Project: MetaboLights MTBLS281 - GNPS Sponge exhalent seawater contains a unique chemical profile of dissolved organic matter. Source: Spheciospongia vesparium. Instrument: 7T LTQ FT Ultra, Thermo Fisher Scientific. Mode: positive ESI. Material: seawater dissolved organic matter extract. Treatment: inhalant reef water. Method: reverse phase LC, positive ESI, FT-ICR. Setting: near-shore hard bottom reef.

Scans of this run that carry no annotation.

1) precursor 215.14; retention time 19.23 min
120.986:5 125.974:8 131.079:10 145.026:49 146.969:8 154.995:7 155.888:5 157.108:9 158.988:57 169.084:12 171.082:9 173.040:71 187.108:39 197.013:100

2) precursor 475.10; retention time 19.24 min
329.042:7 347.092:9 393.116:9 411.170:5 414.891:6 421.199:4 428.118:6 429.198:17 430.162:7 431.378:7 439.174:12 456.184:24 457.120:100 458.105:4

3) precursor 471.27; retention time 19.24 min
343.202:11 407.302:9 410.908:6 413.083:5 424.367:4 425.267:21 426.156:10 427.175:8 434.686:4 435.255:12 438.520:4 443.223:5 452.269:19 453.210:100

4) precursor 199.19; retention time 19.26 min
81.046:11 81.995:11 82.933:20 83.911:21 96.003:12 108.133:19 122.055:13 153.112:11 156.992:33 157.981:17 163.019:18 170.921:34 181.015:100 182.193:20

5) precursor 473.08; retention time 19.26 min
249.059:10 297.085:10 315.138:36 327.123:6 399.221:6 409.154:13 411.305:10 426.956:31 428.041:13 429.342:6 437.259:22 445.169:8 454.258:55 455.101:100

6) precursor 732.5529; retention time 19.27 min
361.421:12 409.015:9 513.427:12 605.183:34 615.938:18 669.091:10 687.284:9 689.292:9 690.203:23 692.635:12 697.112:24 701.573:9 715.038:100 715.731:12

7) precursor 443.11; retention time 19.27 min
221.981:11 271.262:6 297.165:12 315.263:21 337.219:6 371.117:6 381.139:7 383.220:7 397.109:23 398.270:17 399.232:7 407.139:19 424.219:40 425.165:100

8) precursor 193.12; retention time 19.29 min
108.969:16 119.031:10 133.124:9 134.059:4 135.097:3 136.995:100 147.010:7 149.074:3 150.954:24 152.038:10 165.060:22 175.012:62 176.053:5 193.118:21

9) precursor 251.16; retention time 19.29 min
163.092:2 177.014:2 191.099:12 193.046:3 195.147:4 200.091:3 205.068:15 207.120:4 209.191:6 215.187:3 219.211:4 223.099:5 233.001:100 234.004:3

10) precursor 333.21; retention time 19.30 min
205.107:4 206.071:4 219.210:4 255.189:4 269.160:8 271.210:4 272.988:9 275.241:5 277.007:3 287.086:18 297.118:20 301.148:5 305.303:4 315.136:100

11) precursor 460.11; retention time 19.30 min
239.030:6 277.072:14 296.141:8 332.137:8 397.153:19 413.183:14 414.231:6 415.218:17 423.154:21 424.069:9 427.187:6 441.133:100 442.189:75 443.103:14

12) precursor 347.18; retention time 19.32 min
231.157:4 265.109:5 273.132:4 283.117:7 285.022:4 287.144:15 291.275:4 301.298:13 311.170:13 315.111:7 319.056:4 328.156:20 329.111:100 330.115:5

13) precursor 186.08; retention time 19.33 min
59.930:5 97.889:3 125.978:22 126.980:4 130.017:3 137.979:7 140.031:3 142.051:6 144.060:31 154.038:3 156.027:2 158.097:2 167.940:100 169.096:4

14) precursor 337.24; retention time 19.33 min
173.073:3 193.099:4 263.329:4 273.238:6 277.181:6 281.017:4 283.336:4 291.126:10 292.220:4 301.167:20 305.338:4 310.086:5 319.064:100 320.180:5

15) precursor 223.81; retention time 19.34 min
123.065:13 149.089:8 163.004:29 164.042:8 165.039:19 176.914:54 177.978:28 180.134:10 181.106:13 181.994:9 182.919:22 195.062:13 205.089:100 206.034:51

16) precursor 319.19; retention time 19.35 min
221.214:3 231.063:5 243.295:3 245.131:3 255.168:9 259.227:4 263.095:4 265.118:4 273.056:16 277.159:4 283.221:13 287.144:4 291.008:3 301.098:100

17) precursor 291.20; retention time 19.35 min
193.130:5 215.137:6 227.107:4 229.131:5 231.052:6 233.221:16 235.102:6 245.105:14 249.192:11 255.167:9 259.171:5 263.151:10 273.160:100 274.124:8

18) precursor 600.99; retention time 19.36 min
328.187:9 455.067:55 472.115:13 473.095:12 474.267:7 518.274:7 537.141:8 555.194:12 556.276:7 557.279:14 564.865:13 582.018:41 582.878:100 583.578:16

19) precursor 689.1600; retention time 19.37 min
447.008:10 539.585:12 542.367:18 562.272:10 573.355:14 596.138:11 624.926:18 631.318:12 643.408:21 644.532:22 651.167:20 653.175:29 670.293:73 671.254:100

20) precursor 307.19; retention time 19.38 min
206.944:3 219.133:5 243.172:5 245.260:5 247.147:6 260.960:22 263.205:4 265.248:5 271.158:11 275.167:4 279.186:4 288.163:5 289.089:100 290.046:3

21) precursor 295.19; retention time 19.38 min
207.136:4 210.857:3 217.030:3 221.133:3 231.187:6 235.167:4 249.155:17 251.025:7 253.158:5 259.039:14 262.929:4 267.155:10 277.058:100 278.071:8

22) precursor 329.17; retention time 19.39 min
174.992:10 176.998:7 211.245:4 217.046:5 227.142:6 245.124:27 250.924:27 252.927:53 269.142:11 283.105:8 293.033:9 296.984:5 311.126:100 311.939:5

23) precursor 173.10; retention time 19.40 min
94.904:64 104.877:3 116.997:3 125.973:1 126.984:2 129.067:7 130.926:13 136.859:3 141.082:3 142.085:1 143.055:29 144.991:100 154.981:28 158.002:3

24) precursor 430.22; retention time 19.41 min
337.941:5 350.207:8 356.354:4 368.249:6 374.306:8 376.247:6 384.215:20 385.188:14 385.896:4 394.256:18 397.971:6 411.237:17 412.104:100 413.199:17

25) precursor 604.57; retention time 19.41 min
477.291:49 517.691:27 523.312:27 541.371:27 542.953:22 543.463:23 559.059:24 560.072:22 561.334:29 568.134:48 569.224:35 585.847:26 586.351:75 587.262:100

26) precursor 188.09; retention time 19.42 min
83.999:7 111.007:2 113.947:4 125.949:71 128.019:11 128.960:7 141.941:21 144.071:6 145.972:24 155.926:7 160.055:16 170.000:100 173.049:4 188.093:22

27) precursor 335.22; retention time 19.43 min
205.106:3 208.073:6 219.142:3 225.063:3 257.090:4 261.177:7 271.137:6 273.183:5 281.031:4 288.995:21 299.112:20 306.137:3 306.954:4 317.112:100

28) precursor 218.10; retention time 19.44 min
126.035:26 138.044:8 158.023:7 162.073:6 167.945:76 172.154:10 175.180:8 176.032:7 176.820:23 185.931:48 190.118:21 199.955:100 201.015:8 202.154:7

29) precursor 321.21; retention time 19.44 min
197.961:3 205.163:3 233.285:3 243.208:3 247.289:2 261.040:5 263.277:3 275.217:17 277.253:3 279.051:4 285.143:22 291.231:2 293.194:7 303.134:100

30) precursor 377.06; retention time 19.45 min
145.064:3 185.164:4 189.112:4 231.067:10 232.090:5 249.037:3 317.212:3 331.126:10 333.283:2 335.163:2 340.189:2 341.001:5 358.203:12 359.026:100

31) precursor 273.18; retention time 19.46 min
104.919:7 132.979:24 167.044:22 173.090:8 199.081:8 203.023:7 213.184:27 214.063:7 217.180:6 227.187:26 231.172:16 237.280:9 245.084:25 255.000:100

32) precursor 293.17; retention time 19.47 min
187.110:5 217.182:3 219.161:21 229.156:4 233.168:8 237.122:3 247.196:7 249.248:4 251.187:5 257.107:17 261.212:3 265.283:6 275.126:100 276.133:9

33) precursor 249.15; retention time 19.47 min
161.133:4 166.945:4 189.173:9 189.954:6 192.114:5 193.112:4 202.998:11 204.097:3 205.070:6 207.100:11 213.174:6 221.180:11 231.033:100 232.034:6

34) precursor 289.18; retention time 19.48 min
116.983:16 131.110:8 171.108:9 173.069:11 225.198:5 229.014:12 233.040:7 243.184:21 245.093:9 253.042:13 257.285:5 261.203:8 271.064:100 271.964:8

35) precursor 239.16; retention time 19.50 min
137.075:10 147.036:19 165.016:34 174.983:10 179.009:10 183.094:7 193.065:27 193.929:8 197.028:18 202.983:9 211.037:30 221.096:100 222.080:5 229.253:6

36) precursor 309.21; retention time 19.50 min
215.093:4 217.132:3 234.983:4 245.019:4 263.239:15 264.228:4 264.867:3 267.142:4 268.219:3 273.083:21 277.158:6 281.136:9 291.082:100 292.187:6

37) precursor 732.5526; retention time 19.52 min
476.472:26 504.267:16 561.453:15 623.421:19 626.977:27 644.490:15 656.658:36 657.919:16 686.378:25 688.389:18 695.762:48 696.522:28 714.363:100 715.158:30

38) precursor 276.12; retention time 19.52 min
189.194:8 198.155:8 205.144:10 216.107:14 219.044:13 230.171:13 231.027:8 232.227:16 234.139:11 244.194:9 248.031:30 257.285:17 258.150:100 258.935:17

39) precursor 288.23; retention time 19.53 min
87.969:6 116.928:100 130.996:67 173.041:77 175.082:7 184.157:9 218.067:5 228.119:11 242.129:13 246.015:6 252.266:5 260.084:16 270.084:47 271.080:6

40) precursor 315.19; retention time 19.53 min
158.995:3 173.083:2 213.080:3 237.032:3 241.068:9 251.236:10 255.117:5 259.097:3 269.124:12 271.186:3 273.057:4 279.260:6 287.072:2 297.073:100

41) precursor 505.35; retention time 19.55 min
337.241:40 391.195:4 441.985:5 443.373:5 445.348:6 458.924:10 459.427:6 460.086:5 462.289:6 469.280:40 477.217:4 487.163:100 487.705:5 488.381:9

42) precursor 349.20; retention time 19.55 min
175.169:4 203.099:3 271.052:4 285.147:12 287.197:3 289.067:6 291.075:3 295.024:3 303.166:15 304.293:3 313.085:14 321.134:7 331.058:100 332.120:5

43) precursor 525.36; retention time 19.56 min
361.147:8 397.203:6 398.281:6 435.240:7 453.369:6 462.203:6 463.262:14 480.793:6 481.399:9 489.253:11 490.191:7 507.135:100 507.924:8 508.572:6

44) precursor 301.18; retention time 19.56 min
149.082:21 154.959:5 213.180:5 227.155:5 239.171:6 241.093:10 245.179:6 255.143:22 257.148:7 259.090:7 265.111:11 273.057:7 283.136:100 286.226:5

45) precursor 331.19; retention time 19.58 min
203.092:6 205.126:3 242.901:3 249.201:4 251.213:3 252.880:7 267.042:7 269.206:4 271.053:14 285.142:23 287.169:6 295.172:17 299.072:5 313.064:100

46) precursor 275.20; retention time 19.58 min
201.080:6 205.004:6 212.996:4 214.250:4 215.101:10 217.176:3 219.077:13 229.108:24 230.126:4 231.168:7 239.116:7 247.209:14 257.129:100 258.108:10

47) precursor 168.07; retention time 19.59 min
95.948:4 98.044:11 108.047:9 108.949:4 109.913:3 123.944:14 125.049:3 125.958:100 126.916:8 137.998:29 139.967:24 149.916:43 151.130:3 168.068:31

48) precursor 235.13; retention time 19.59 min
80.948:5 122.987:100 161.123:4 163.175:3 175.141:7 179.069:32 189.086:13 191.246:6 193.082:20 194.025:3 202.884:5 207.168:13 217.143:51 218.056:5

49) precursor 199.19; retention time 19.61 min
83.993:11 96.983:15 97.927:9 135.140:7 140.066:7 143.049:9 153.096:14 155.047:11 157.066:44 163.048:17 167.010:17 171.078:16 181.025:100 182.048:10

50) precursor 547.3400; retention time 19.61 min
389.070:10 419.309:12 465.349:9 472.914:10 487.289:75 488.482:20 501.083:14 502.266:9 503.236:25 504.178:13 510.679:7 511.216:36 528.367:13 529.200:100

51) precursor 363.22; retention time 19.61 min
289.137:5 299.104:9 301.185:4 303.146:8 305.082:5 309.173:4 317.119:11 319.101:5 327.148:13 331.175:7 335.214:4 344.141:13 345.088:100 346.108:7

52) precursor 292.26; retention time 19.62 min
126.075:3 219.147:100 232.172:8 233.140:6 246.146:8 247.074:3 248.313:8 250.158:3 256.123:7 261.978:5 264.067:7 265.324:4 274.124:62 275.172:21

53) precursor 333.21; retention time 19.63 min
215.156:4 251.166:4 269.041:6 271.219:4 273.082:8 279.190:5 287.221:15 289.189:12 291.193:6 297.127:21 305.155:5 314.668:9 315.195:100 316.138:4

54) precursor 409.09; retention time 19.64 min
163.195:5 167.063:4 177.106:12 203.146:9 203.975:4 231.052:11 281.089:100 282.215:4 349.282:4 363.160:15 365.281:8 373.138:4 390.188:13 391.098:34

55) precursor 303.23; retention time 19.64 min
175.173:3 187.068:3 189.170:4 219.109:3 233.074:7 239.060:6 241.209:5 243.212:20 257.136:18 258.192:4 259.233:8 267.127:13 275.227:7 285.113:100

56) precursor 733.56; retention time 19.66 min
313.208:12 327.014:10 367.187:28 552.438:13 645.358:25 651.075:21 659.392:14 672.392:13 685.646:14 689.481:9 697.514:22 715.134:100 716.116:45 724.571:10

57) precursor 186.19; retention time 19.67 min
73.908:4 98.020:3 108.010:2 126.054:18 127.118:5 130.105:100 138.083:4 140.066:5 142.007:5 143.062:2 144.078:19 158.147:3 168.057:88 169.004:2

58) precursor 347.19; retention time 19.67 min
219.080:6 245.131:3 247.072:4 273.150:3 285.160:4 287.168:5 301.132:23 303.197:4 311.140:12 315.339:4 319.185:4 328.115:7 329.145:100 330.074:7

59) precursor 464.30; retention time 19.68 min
255.164:2 309.031:3 318.153:8 323.223:3 382.191:3 400.272:3 401.081:5 417.265:3 419.063:10 420.993:2 428.220:35 445.381:13 446.173:100 447.232:12

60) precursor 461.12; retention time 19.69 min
175.083:8 293.158:16 315.146:7 333.201:16 363.305:6 396.976:12 414.213:10 415.037:19 416.225:11 417.321:8 424.160:7 425.125:26 442.205:41 443.088:100

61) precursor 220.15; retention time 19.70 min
94.996:11 107.016:10 108.861:14 121.159:10 149.000:100 167.137:95 177.080:10 178.006:14 178.956:10 184.138:78 191.885:10 201.985:69 203.139:33 204.184:13

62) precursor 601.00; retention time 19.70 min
454.983:71 465.355:16 473.091:21 513.240:27 536.849:25 555.159:33 555.882:21 556.638:19 557.466:18 564.079:17 565.170:77 568.015:14 582.825:100 583.567:14

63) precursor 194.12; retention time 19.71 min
134.999:13 137.991:1 148.087:6 150.056:2 151.121:2 152.060:9 152.964:8 157.912:2 159.201:3 166.035:100 173.061:2 175.997:24 176.984:5 179.068:18

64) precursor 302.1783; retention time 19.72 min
169.198:5 186.080:10 215.017:20 216.011:5 232.018:97 242.217:5 256.125:71 257.988:6 259.176:6 260.196:8 266.169:8 283.219:14 284.113:100 285.191:15

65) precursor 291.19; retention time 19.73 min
161.164:5 217.040:7 220.966:5 227.259:5 231.133:11 245.038:23 246.105:8 247.168:11 249.174:7 255.175:6 259.172:4 263.236:9 270.216:5 273.127:100

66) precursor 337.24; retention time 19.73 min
191.029:6 231.150:4 269.334:4 273.287:5 275.291:5 277.063:12 291.289:15 292.275:6 301.300:22 305.109:6 309.273:6 318.658:5 319.159:100 320.139:12

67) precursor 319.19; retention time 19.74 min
173.136:3 215.233:3 221.088:4 227.131:3 255.083:7 259.072:8 265.037:6 273.201:17 275.240:3 277.142:4 283.063:17 291.118:4 301.086:100 302.031:6

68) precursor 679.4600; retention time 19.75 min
485.363:19 551.203:23 552.313:33 568.825:19 616.582:14 621.615:32 625.305:17 634.314:16 635.255:36 635.982:24 643.250:33 660.572:40 661.199:100 662.174:39

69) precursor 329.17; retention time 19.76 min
132.928:16 189.122:9 201.128:12 202.058:14 209.144:7 217.051:24 265.064:7 273.067:6 283.199:20 284.267:6 292.978:7 301.116:6 311.089:100 312.157:8

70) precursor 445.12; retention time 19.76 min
370.163:7 381.132:8 382.149:7 383.175:7 385.227:8 399.244:8 400.226:10 401.382:7 409.206:22 426.151:35 427.148:100 428.235:6 430.185:53 431.142:15

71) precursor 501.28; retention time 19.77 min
305.085:3 373.003:11 399.249:3 437.145:10 439.122:7 440.107:4 453.198:4 455.157:11 457.321:7 465.048:22 472.993:3 473.564:5 483.114:100 484.225:6

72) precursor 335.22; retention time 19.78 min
179.108:3 243.121:2 253.166:2 261.225:4 271.208:4 275.041:3 277.295:3 289.139:15 290.299:3 291.161:3 299.194:17 307.168:4 317.129:100 318.125:4

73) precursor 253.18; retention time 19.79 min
151.169:2 175.189:2 191.114:3 192.969:6 197.089:8 207.177:8 209.126:6 210.056:2 211.077:12 221.155:5 222.095:2 225.150:9 235.150:100 235.988:10

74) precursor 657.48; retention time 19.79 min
233.145:9 291.000:18 406.701:18 521.234:9 529.280:11 575.242:9 585.178:8 593.165:14 609.533:8 613.325:17 620.993:13 639.073:100 640.190:18 657.477:25

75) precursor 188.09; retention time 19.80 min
59.971:5 81.993:5 84.006:6 111.021:8 126.010:51 127.996:23 142.016:20 143.895:15 145.135:6 146.120:17 152.016:12 155.918:11 160.148:17 170.010:100

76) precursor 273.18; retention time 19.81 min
133.061:9 173.224:8 213.038:20 214.139:15 215.274:9 217.124:13 227.157:16 229.203:8 231.079:15 237.145:10 243.112:10 245.115:15 255.053:100 256.051:13

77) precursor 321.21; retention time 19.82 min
175.155:4 203.111:4 229.162:4 243.173:4 257.110:5 259.095:4 261.014:5 262.992:7 275.119:17 277.168:5 285.057:20 293.181:6 303.147:100 304.158:4

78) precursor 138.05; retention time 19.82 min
68.048:1 68.995:15 96.009:100 96.928:22 110.060:30 110.969:6 119.924:42 121.104:18

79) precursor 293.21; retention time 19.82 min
181.161:3 217.039:3 219.185:12 220.149:9 233.249:3 247.096:20 248.161:4 249.094:6 250.948:6 257.047:20 260.969:4 265.161:8 275.020:100 276.063:6

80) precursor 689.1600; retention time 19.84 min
522.238:34 543.373:24 562.311:31 590.151:27 599.073:19 601.048:21 609.399:19 617.459:26 626.163:28 645.178:24 652.768:44 670.200:27 671.128:100 681.318:18

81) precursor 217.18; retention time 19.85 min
72.947:7 144.963:7 157.108:12 158.094:8 161.148:10 167.070:6 171.129:6 174.136:9 174.977:28 176.021:8 189.097:26 199.060:100 200.009:8 202.092:6

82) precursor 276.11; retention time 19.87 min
180.141:7 190.133:7 190.968:9 197.969:9 202.137:6 216.031:9 230.119:18 234.072:13 244.082:9 248.139:11 257.179:11 258.067:100 259.162:9 261.062:8

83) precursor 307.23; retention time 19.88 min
177.128:5 194.937:5 200.956:4 219.062:11 233.047:7 245.216:6 247.047:6 249.252:6 261.083:14 263.267:5 271.072:14 279.160:4 289.103:100 290.013:12

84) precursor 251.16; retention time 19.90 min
163.124:3 169.028:3 187.125:4 191.014:11 195.176:4 205.172:9 206.031:6 207.032:4 208.998:7 215.052:7 219.019:5 223.200:7 233.117:100 234.102:6

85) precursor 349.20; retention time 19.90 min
121.009:4 285.059:14 289.167:9 295.075:6 303.090:14 305.071:4 311.092:4 313.153:19 317.112:6 321.265:6 330.046:6 331.129:100 332.057:14 339.741:5

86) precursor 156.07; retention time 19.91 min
73.091:3 96.052:10 97.067:5 100.034:3 110.006:41 111.040:4 112.025:3 113.958:78 124.087:5 126.046:2 128.064:14 135.034:2 137.958:100 139.103:7

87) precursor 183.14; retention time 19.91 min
80.880:7 95.020:9 109.059:8 111.089:5 123.072:9 124.161:3 125.026:6 127.149:4 137.048:100 141.003:8 141.912:30 155.067:8 165.009:83 165.989:10

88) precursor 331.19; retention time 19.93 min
191.088:3 203.132:3 205.209:3 232.904:3 239.034:4 267.116:4 269.092:3 271.037:9 285.181:14 295.142:13 299.273:4 302.867:3 313.087:100 314.189:3

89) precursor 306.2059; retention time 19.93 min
161.029:7 174.141:14 192.076:14 230.260:11 246.046:9 260.146:8 261.143:6 263.257:6 264.992:7 270.113:10 278.086:7 288.130:100 289.067:28 291.906:5

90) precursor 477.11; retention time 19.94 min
232.061:7 253.108:8 290.336:6 331.137:8 349.222:14 395.147:7 413.015:12 416.987:8 430.982:15 432.116:14 433.319:8 441.004:32 458.187:57 459.016:100

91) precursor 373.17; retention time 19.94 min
251.207:3 261.177:11 303.071:11 311.231:3 313.141:4 323.189:23 327.093:7 328.279:5 329.145:6 337.270:15 340.679:3 341.253:14 354.188:8 355.075:100
